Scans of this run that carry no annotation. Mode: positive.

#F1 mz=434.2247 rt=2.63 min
185.1627 100; 195.1118 50; 148.0602 50; 259.0901 38; 213.1591 36; 361.1876 31
130.0482 28; 241.0811 26; 379.1997 25; 411.1841 25

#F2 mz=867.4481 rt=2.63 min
655.2917 100; 656.2953 32; 558.2383 29; 657.2943 8; 461.1853 8; 867.4427 7
559.2425 6; 213.1582 5; 195.1124 5; 126.0552 3

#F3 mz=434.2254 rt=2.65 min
185.1631 100; 195.1096 51; 148.0605 46; 259.0921 35; 361.1859 33; 130.0507 33
379.1960 32; 282.1417 31; 411.1915 29; 213.1584 28

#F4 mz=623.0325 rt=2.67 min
540.0047 100; 623.0318 92; 558.0173 36; 477.9901 36; 475.9959 24; 393.9720 20
455.9853 18; 415.9722 16; 413.9768 14; 331.9548 12

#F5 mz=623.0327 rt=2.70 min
540.0081 100; 623.0333 87; 477.9881 40; 558.0152 31; 393.9719 23; 455.9864 21
475.9918 18; 415.9698 15; 413.9775 15; 331.9503 12

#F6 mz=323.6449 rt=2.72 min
120.0792 100; 177.0996 73; 231.0957 39; 205.0993 23; 129.0976 14; 177.0307 13
121.0838 12; 156.0733 11; 134.0426 10; 319.1387 10

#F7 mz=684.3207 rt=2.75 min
187.1067 100; 498.2209 52; 288.0810 45; 385.1348 44; 183.1470 42; 211.1434 24
356.1410 18; 470.2211 17; 231.0949 14; 499.2239 12

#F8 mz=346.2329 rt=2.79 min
187.1415 100; 143.1141 20; 142.1207 18; 114.0665 17; 187.0952 16; 188.1463 14
327.0756 13; 136.0812 12; 215.1396 9; 225.0336 9

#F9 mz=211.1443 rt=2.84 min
138.1259 100; 154.0745 72; 185.0713 68; 167.0703 56; 98.0553 46; 114.0900 44
209.1236 37; 133.0591 35; 183.1424 33; 155.0782 32

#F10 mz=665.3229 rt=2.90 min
200.1379 100; 120.0798 85; 228.1340 83; 291.1398 36; 319.1392 33; 267.1358 30
295.1398 29; 211.1032 28; 177.1006 23; 420.1885 21

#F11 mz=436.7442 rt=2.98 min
187.1436 100; 143.1216 20; 245.1157 19; 215.1381 13; 414.2256 11; 188.1460 9
215.1152 8; 244.1662 8; 166.0528 7; 181.1015 6

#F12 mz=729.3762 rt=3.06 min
502.2496 100; 200.1395 51; 185.0918 38; 427.2131 36; 280.1635 31; 298.1742 29
503.2510 28; 228.1345 27; 167.0778 20; 318.1660 18

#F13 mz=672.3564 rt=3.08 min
445.2279 100; 200.1376 56; 185.0920 54; 261.1413 44; 280.1646 32; 298.1753 26
201.1241 25; 167.0827 21; 228.1314 20; 348.1736 19

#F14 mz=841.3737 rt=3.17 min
359.1931 100; 633.2866 31; 320.1249 25; 120.0824 17; 633.2369 16; 360.1936 15
205.1132 12; 242.1102 12; 203.1044 12; 230.1120 11

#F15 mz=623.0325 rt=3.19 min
540.0064 100; 623.0318 97; 477.9898 43; 558.0180 35; 393.9688 26; 475.9928 24
455.9862 22; 413.9779 17; 331.9559 16; 541.0091 15

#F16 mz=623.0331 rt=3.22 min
540.0076 100; 623.0322 92; 477.9898 35; 558.0156 28; 455.9879 22; 475.9948 21
393.9695 18; 415.9695 14; 413.9735 13; 541.0087 12

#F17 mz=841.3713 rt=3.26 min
359.1898 100; 633.2876 37; 320.1282 24; 341.1745 19; 120.0820 19; 242.1159 18
136.0760 17; 360.1943 16; 155.0797 14; 205.1157 11

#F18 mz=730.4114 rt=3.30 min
518.2625 100; 519.2625 43; 213.1573 13; 421.2054 12; 185.0907 8; 520.2653 8
282.1403 8; 518.1637 7; 422.2076 7; 324.1496 5

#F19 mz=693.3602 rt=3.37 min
467.1954 100; 166.0521 33; 468.1903 26; 302.1469 24; 155.0800 23; 120.0815 23
229.1539 22; 318.1448 21; 313.1192 19; 215.1317 16

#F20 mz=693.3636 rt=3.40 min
229.1546 100; 467.1895 38; 230.1580 26; 215.1416 23; 129.1035 22; 155.0802 20
229.1132 20; 251.0470 19; 318.1442 17; 213.1610 17

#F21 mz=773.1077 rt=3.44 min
273.0267 100; 215.1402 21; 251.0475 14; 274.0298 14; 272.9892 10; 252.0501 9
229.1532 5; 291.0349 5; 215.0969 5; 169.1343 5

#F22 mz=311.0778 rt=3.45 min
251.0471 100; 252.0507 15; 233.0338 10; 153.0674 10; 175.0143 8; 152.0634 6
215.0219 3; 216.0338 3; 129.1008 3; 174.9749 2

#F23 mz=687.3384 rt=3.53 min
187.1066 100; 120.0797 45; 277.1140 11; 136.0744 10; 278.1161 10; 372.1960 9
197.1307 8; 215.1408 8; 181.0982 8; 231.0992 8

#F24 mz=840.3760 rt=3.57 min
279.1333 100; 336.1541 55; 245.0759 44; 392.1429 43; 155.0813 22; 120.0793 22
337.1581 16; 127.0861 13; 280.1415 13; 562.2512 10

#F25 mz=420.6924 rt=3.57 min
120.0798 100; 245.0760 85; 279.1357 75; 136.0760 39; 227.0613 30; 165.0526 27
155.0834 25; 235.1066 22; 199.0727 22; 336.1593 20

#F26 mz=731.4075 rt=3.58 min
230.1119 100; 361.2234 36; 389.2137 36; 185.1296 30; 242.1482 26; 318.1804 26
518.2607 19; 390.2150 14; 343.1977 14; 120.0818 13

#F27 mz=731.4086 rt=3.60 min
230.1125 100; 389.2158 34; 361.2213 31; 185.1299 24; 242.1520 24; 318.1758 17
120.0804 15; 343.2026 13; 474.3054 13; 205.0964 12

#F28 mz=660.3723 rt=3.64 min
230.1131 100; 120.0813 49; 318.1770 35; 213.0877 18; 231.1186 16; 171.1124 14
284.1212 13; 660.3649 9; 229.1517 8; 588.2451 7

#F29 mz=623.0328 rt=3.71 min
540.0056 100; 623.0323 85; 477.9885 39; 558.0201 31; 475.9954 22; 393.9712 20
455.9882 19; 415.9726 16; 413.9770 15; 541.0095 12

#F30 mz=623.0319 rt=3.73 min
540.0076 100; 623.0327 90; 477.9897 42; 558.0150 32; 393.9726 28; 475.9921 22
455.9865 22; 413.9778 17; 415.9720 16; 331.9520 15

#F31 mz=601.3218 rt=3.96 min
353.2458 100; 148.0034 48; 252.1882 42; 354.2476 34; 502.2586 21; 253.1915 18
371.2595 10; 211.1471 10; 229.1472 9; 335.2350 8

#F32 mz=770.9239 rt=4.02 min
496.2719 100; 514.2824 47; 497.2749 32; 335.2361 30; 460.2509 29; 478.2614 28
515.2859 16; 498.2742 10; 479.2648 8; 461.2531 8

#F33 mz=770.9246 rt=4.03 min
496.2716 100; 514.2817 48; 460.2515 32; 335.2354 32; 497.2739 31; 478.2616 25
515.2853 15; 498.2774 11; 461.2580 9; 544.2717 8

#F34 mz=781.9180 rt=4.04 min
536.2649 100; 496.2701 81; 460.2505 38; 537.2653 36; 335.2364 36; 514.2835 33
497.2753 30; 478.2635 29; 411.2516 25; 429.2520 17

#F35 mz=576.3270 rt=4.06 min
229.1533 100; 324.1620 18; 230.1565 14; 120.0817 13; 340.1833 12; 306.1543 9
227.1017 8; 376.2141 7; 550.2631 7; 110.0706 7

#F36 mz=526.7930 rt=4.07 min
229.1552 100; 227.1019 47; 340.1854 42; 225.0948 36; 120.0793 19; 208.0692 18
183.1485 15; 184.0723 13; 425.2711 13; 230.1493 13

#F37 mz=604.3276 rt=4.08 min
229.1519 100; 201.1238 49; 120.0818 22; 445.2533 16; 230.1542 15; 183.1508 11
184.0697 11; 245.1290 9; 121.0860 8; 120.0660 8

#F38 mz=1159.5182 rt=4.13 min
464.2787 100; 482.2979 39; 465.2856 32; 462.2702 14; 516.2910 12; 483.2939 12
371.2507 11; 208.0644 9; 337.2509 9; 466.2847 8

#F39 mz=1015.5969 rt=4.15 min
462.2658 100; 463.2698 32; 516.2974 28; 337.2514 23; 498.2861 20; 208.0643 17
480.2786 16; 464.2711 10; 517.3006 9; 338.2552 7

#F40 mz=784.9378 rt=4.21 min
538.2797 100; 462.2664 90; 516.2973 39; 539.2845 32; 463.2702 30; 337.2509 26
498.2861 21; 208.0639 20; 520.2701 16; 480.2773 14

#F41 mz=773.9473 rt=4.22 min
462.2660 100; 516.2982 40; 463.2692 29; 337.2518 25; 498.2874 23; 208.0638 23
480.2777 15; 517.3002 11; 464.2686 8; 499.2922 7

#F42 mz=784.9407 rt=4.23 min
538.2809 100; 462.2668 91; 516.3010 38; 539.2836 29; 463.2671 28; 337.2528 24
498.2875 21; 208.0642 20; 480.2818 16; 520.2740 15

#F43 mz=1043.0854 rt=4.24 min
538.2803 100; 516.3010 91; 462.2640 59; 498.2882 34; 539.2889 31; 517.2943 28
463.2676 24; 480.2754 22; 1031.5917 17; 540.2842 12

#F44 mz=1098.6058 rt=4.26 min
462.2662 100; 463.2683 31; 516.2977 30; 498.2881 28; 480.2769 20; 337.2509 18
208.0624 15; 464.2682 8; 517.3008 8; 605.2929 7

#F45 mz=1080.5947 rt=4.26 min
389.2672 100; 353.2464 98; 371.2578 61; 480.2773 55; 498.2895 34; 354.2487 24
390.2683 20; 372.2607 15; 481.2815 15; 335.2347 15

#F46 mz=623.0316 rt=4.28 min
540.0059 100; 623.0318 92; 477.9893 35; 558.0168 34; 475.9933 21; 393.9703 21
455.9862 18; 413.9777 15; 415.9716 14; 541.0084 13

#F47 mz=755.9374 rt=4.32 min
480.2759 100; 462.2660 47; 520.2697 41; 498.2864 35; 481.2801 25; 337.2506 17
463.2683 16; 208.0624 13; 499.2893 11; 521.2729 11

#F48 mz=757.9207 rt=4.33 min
480.2762 100; 520.2696 61; 462.2661 50; 498.2859 37; 481.2804 32; 337.2513 20
521.2752 18; 463.2684 14; 499.2885 12; 208.0650 12

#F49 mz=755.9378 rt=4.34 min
480.2763 100; 520.2707 56; 462.2648 54; 498.2871 42; 481.2807 34; 208.0641 18
337.2507 16; 463.2691 15; 521.2738 14; 499.2921 10

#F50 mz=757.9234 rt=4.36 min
480.2774 100; 462.2659 56; 520.2700 51; 498.2864 36; 481.2801 27; 337.2539 21
463.2719 16; 208.0634 14; 499.2923 12; 521.2752 12

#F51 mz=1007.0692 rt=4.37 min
498.2895 100; 520.2716 80; 480.2749 79; 462.2621 30; 516.2954 29; 481.2801 24
521.2795 23; 995.5723 22; 499.2880 19; 521.2507 16

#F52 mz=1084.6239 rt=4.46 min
464.2810 100; 373.2729 41; 355.2615 33; 465.2856 30; 482.2931 17; 374.2751 11
466.2820 8; 356.2650 8; 483.2964 5; 500.3040 5

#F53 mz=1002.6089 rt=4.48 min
464.2816 100; 465.2846 32; 482.2920 14; 466.2830 9; 483.2952 5; 500.3022 3
339.2670 2

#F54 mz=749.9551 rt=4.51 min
464.2808 100; 465.2852 31; 482.2914 11; 466.2830 9; 339.2671 3; 483.2937 3

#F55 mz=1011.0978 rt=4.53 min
464.2836 100; 522.2849 94; 482.2905 40; 465.2847 30; 523.2855 29; 500.3050 15
483.2963 14; 504.2801 10; 524.2892 10; 466.2816 9

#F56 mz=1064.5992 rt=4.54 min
464.2819 100; 353.2458 98; 389.2668 82; 371.2569 66; 465.2848 30; 354.2493 25
390.2701 23; 372.2607 17; 482.2913 17; 335.2363 16

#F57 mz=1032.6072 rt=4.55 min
464.2818 100; 482.2926 42; 465.2856 33; 389.2662 31; 500.3033 17; 483.2965 15
353.2473 15; 371.2585 10; 466.2827 9; 999.6077 9

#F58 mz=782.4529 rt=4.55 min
464.2822 100; 465.2848 32; 353.2459 24; 389.2667 21; 371.2567 16; 482.2929 13
466.2849 9; 390.2722 6; 354.2491 6; 372.2616 5

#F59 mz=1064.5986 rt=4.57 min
353.2454 100; 464.2815 97; 389.2668 75; 371.2554 67; 354.2491 29; 465.2833 26
390.2697 21; 372.2600 18; 482.2936 15; 335.2358 15

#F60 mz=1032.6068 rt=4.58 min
464.2815 100; 482.2913 41; 465.2888 32; 389.2676 26; 483.2968 16; 353.2480 14
500.3039 14; 371.2567 8; 390.2706 8; 466.2807 8

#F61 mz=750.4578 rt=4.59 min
464.2806 100; 465.2848 30; 482.2908 12; 466.2816 10; 339.2665 4; 483.2923 4
201.1629 2

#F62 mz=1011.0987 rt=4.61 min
522.2849 100; 464.2834 96; 482.2943 45; 523.2885 31; 465.2867 31; 500.3030 18
483.2955 13; 504.2793 11; 999.6076 10; 466.2836 8

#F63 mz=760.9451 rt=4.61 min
464.2820 100; 522.2867 66; 504.2743 30; 465.2843 29; 486.2642 26; 523.2887 20
482.2948 15; 487.2666 10; 505.2800 8; 466.2783 8

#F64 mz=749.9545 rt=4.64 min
464.2817 100; 465.2846 30; 482.2931 13; 466.2842 8; 339.2683 4; 483.2989 4
208.0612 2; 500.3059 2

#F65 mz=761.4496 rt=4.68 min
464.2823 100; 522.2833 49; 465.2829 30; 504.2742 30; 486.2663 22; 523.2861 18
482.2921 10; 466.2816 8; 505.2778 7; 487.2702 6

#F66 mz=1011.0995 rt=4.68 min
464.2811 100; 522.2851 91; 482.2951 44; 465.2851 30; 523.2887 27; 500.3026 18
516.2961 12; 483.3007 12; 999.5968 10; 524.2740 8

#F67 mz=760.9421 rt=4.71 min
464.2826 100; 522.2867 51; 504.2778 30; 465.2842 28; 486.2639 19; 523.2891 15
482.2933 13; 466.2810 10; 505.2794 7; 208.0606 7

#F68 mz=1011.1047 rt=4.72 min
464.2809 100; 522.2845 80; 482.2928 43; 465.2875 30; 523.2855 25; 500.3009 20
462.2613 17; 516.2964 14; 483.2943 12; 524.2905 12

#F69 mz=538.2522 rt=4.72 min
538.2502 100; 520.2388 25; 184.0691 14; 521.2447 8; 502.2342 6; 166.0485 5
536.2978 5; 459.3127 5; 520.1619 4; 521.1779 4

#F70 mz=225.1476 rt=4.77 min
225.1500 100; 195.0978 28; 149.0252 22; 210.1242 22; 177.0917 21; 109.0674 13
95.0861 8; 106.0711 7; 123.1172 7; 167.0820 6

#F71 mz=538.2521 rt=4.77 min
538.2546 100; 184.0712 53; 520.2340 17; 502.2152 12; 521.2408 8; 147.9983 8
185.0697 8; 413.2623 7; 171.1135 6; 132.0629 6

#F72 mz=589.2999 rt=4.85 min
431.2748 100; 413.2653 96; 589.2949 35; 432.2788 26; 414.2688 22; 415.2689 9
355.2654 9; 455.2740 8; 184.0701 7; 356.2693 6

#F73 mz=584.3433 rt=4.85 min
355.2609 100; 356.2663 27; 255.2107 17; 254.2048 14; 337.2513 13; 373.2735 12
213.1650 9; 148.0037 6; 184.0701 5; 338.2640 4

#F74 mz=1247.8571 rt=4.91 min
431.2754 100; 839.5656 42; 432.2785 26; 840.5696 23; 373.2734 16; 818.5865 12
817.5855 10; 374.2770 8; 355.2613 7; 841.5741 6

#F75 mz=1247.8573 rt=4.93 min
431.2739 100; 839.5645 31; 432.2793 26; 373.2727 17; 840.5687 16; 374.2739 9
818.5884 7; 817.5854 7; 355.2660 6; 841.5758 4

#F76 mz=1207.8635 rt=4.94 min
373.2711 100; 355.2632 53; 374.2754 29; 817.5769 18; 356.2639 14; 373.2090 11
818.5873 9; 391.2830 9; 375.2780 7; 799.5697 6

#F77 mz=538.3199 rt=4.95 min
184.0727 100; 104.1064 16; 321.2538 12; 317.1373 10; 236.0539 9; 201.1634 9
126.0200 9; 255.2083 8; 148.0040 7; 518.3264 7

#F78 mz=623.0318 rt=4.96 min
540.0060 100; 623.0312 91; 477.9908 44; 558.0173 31; 475.9953 25; 393.9723 22
455.9871 19; 415.9724 17; 541.0107 14; 413.9752 13

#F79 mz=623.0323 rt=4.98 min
540.0074 100; 623.0338 88; 477.9898 38; 558.0160 32; 475.9957 22; 393.9686 20
455.9893 19; 413.9795 16; 415.9734 15; 541.0111 12

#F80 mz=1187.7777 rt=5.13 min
429.2593 100; 411.2480 76; 799.5140 71; 800.5168 32; 430.2624 24; 412.2562 21
801.5284 8; 431.2680 5; 452.2769 4; 389.2667 4

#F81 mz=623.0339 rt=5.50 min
623.0308 100; 540.0082 99; 477.9890 44; 558.0180 34; 393.9673 25; 475.9944 24
455.9865 20; 184.0727 19; 415.9730 15; 413.9754 14

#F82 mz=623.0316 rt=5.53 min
623.0323 100; 540.0060 97; 477.9857 41; 558.0160 31; 475.9934 26; 393.9713 25
184.0720 25; 315.1210 20; 415.9732 20; 455.9872 19

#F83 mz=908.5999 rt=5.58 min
516.3041 100; 457.2308 49; 517.3085 28; 104.1061 19; 458.2289 12; 184.0736 11
518.3116 5; 457.1418 4; 459.2356 3

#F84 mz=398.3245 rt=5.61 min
184.0734 100; 398.3276 20; 144.1044 11; 114.0657 6; 147.0997 5; 262.1478 5
129.1019 5; 378.3120 5; 396.3205 5; 219.2169 5

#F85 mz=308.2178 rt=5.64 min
149.0225 100; 308.2192 44; 251.0465 27; 266.1741 16; 150.0278 5; 266.1342 5
153.0601 4; 219.0592 4; 288.1566 4; 191.1375 4

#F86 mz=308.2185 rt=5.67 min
149.0234 100; 251.0440 19; 167.0303 10; 308.2189 9; 219.0636 6; 226.2487 6
233.0846 6; 139.0728 6; 179.0368 6; 184.0740 5

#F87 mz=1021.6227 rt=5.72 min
520.3369 100; 521.3405 27; 184.0724 24; 104.1060 10; 502.3239 5; 522.3454 5

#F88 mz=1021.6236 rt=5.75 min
520.3380 100; 184.0716 45; 521.3404 29; 104.1065 17; 568.3403 16; 544.3358 15
569.3458 7; 522.3430 6; 502.2972 5; 502.3209 5

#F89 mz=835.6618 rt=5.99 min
509.0871 100; 509.5890 59; 518.0919 44; 364.0611 36; 518.5946 32; 373.0643 28
510.0919 21; 530.1066 10; 529.5994 9; 519.0956 9

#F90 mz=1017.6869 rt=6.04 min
522.3535 100; 496.3377 88; 184.0729 45; 497.3398 24; 523.3574 23; 104.1060 19
1017.6918 12; 504.3432 6; 478.3283 5; 498.3425 4

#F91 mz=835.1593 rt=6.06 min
509.0872 100; 509.5860 66; 518.0882 49; 364.0616 40; 518.5943 36; 510.0934 26
373.0664 23; 184.0698 16; 529.5955 14; 519.0939 10

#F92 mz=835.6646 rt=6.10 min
509.0876 100; 509.5856 51; 184.0717 45; 518.0965 35; 327.0780 32; 518.6019 30
518.3214 28; 510.0919 23; 364.0500 22; 373.0705 18

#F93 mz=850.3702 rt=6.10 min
339.2873 100; 184.0726 28; 340.2903 21; 155.0104 14; 265.2505 11; 419.2537 11
352.2857 8; 260.0536 7; 173.0227 5; 341.2975 5

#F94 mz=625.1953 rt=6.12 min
622.0297 100; 299.1233 49; 184.0734 48; 623.0318 37; 540.0072 21; 245.0787 13
349.0605 11; 300.1293 9; 393.9664 8; 477.9901 7

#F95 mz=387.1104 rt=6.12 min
327.0760 100; 328.0786 19; 233.0356 15; 153.0694 9; 251.0468 8; 349.0576 5
229.1002 4; 152.0623 4; 228.0920 3; 215.0273 3

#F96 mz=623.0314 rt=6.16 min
623.0312 100; 540.0062 92; 184.0729 72; 477.9904 38; 558.0180 35; 299.1253 27
393.9693 26; 327.0809 19; 455.9883 18; 413.9765 16

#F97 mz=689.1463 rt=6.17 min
363.0742 100; 349.0585 77; 184.0730 50; 365.1358 38; 364.0789 17; 350.0638 13
366.1370 7; 327.0763 5; 381.0880 4; 342.0946 4

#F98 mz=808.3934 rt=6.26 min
341.3032 100; 342.3073 27; 184.0731 17; 343.3111 4; 339.2857 4; 267.2655 2

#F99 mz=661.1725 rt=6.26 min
335.1113 100; 299.1246 35; 336.1117 21; 337.0992 21; 149.0224 18; 349.0589 17
184.0734 12; 277.1421 11; 300.1287 6; 245.0760 5

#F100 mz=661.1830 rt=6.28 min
335.1223 100; 336.1275 20; 299.1256 17; 184.0735 16; 349.0588 9; 149.0224 8
337.0956 8; 277.1439 5; 385.1960 3; 300.1274 3

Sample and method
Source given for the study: animalia
MS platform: maXis
Preparation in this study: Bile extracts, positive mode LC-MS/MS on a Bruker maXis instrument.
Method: positive mode LC-MS/MS, maXis
Material: bile
Project: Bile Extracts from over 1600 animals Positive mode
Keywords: Bile Acids, Animals, Bile Salts
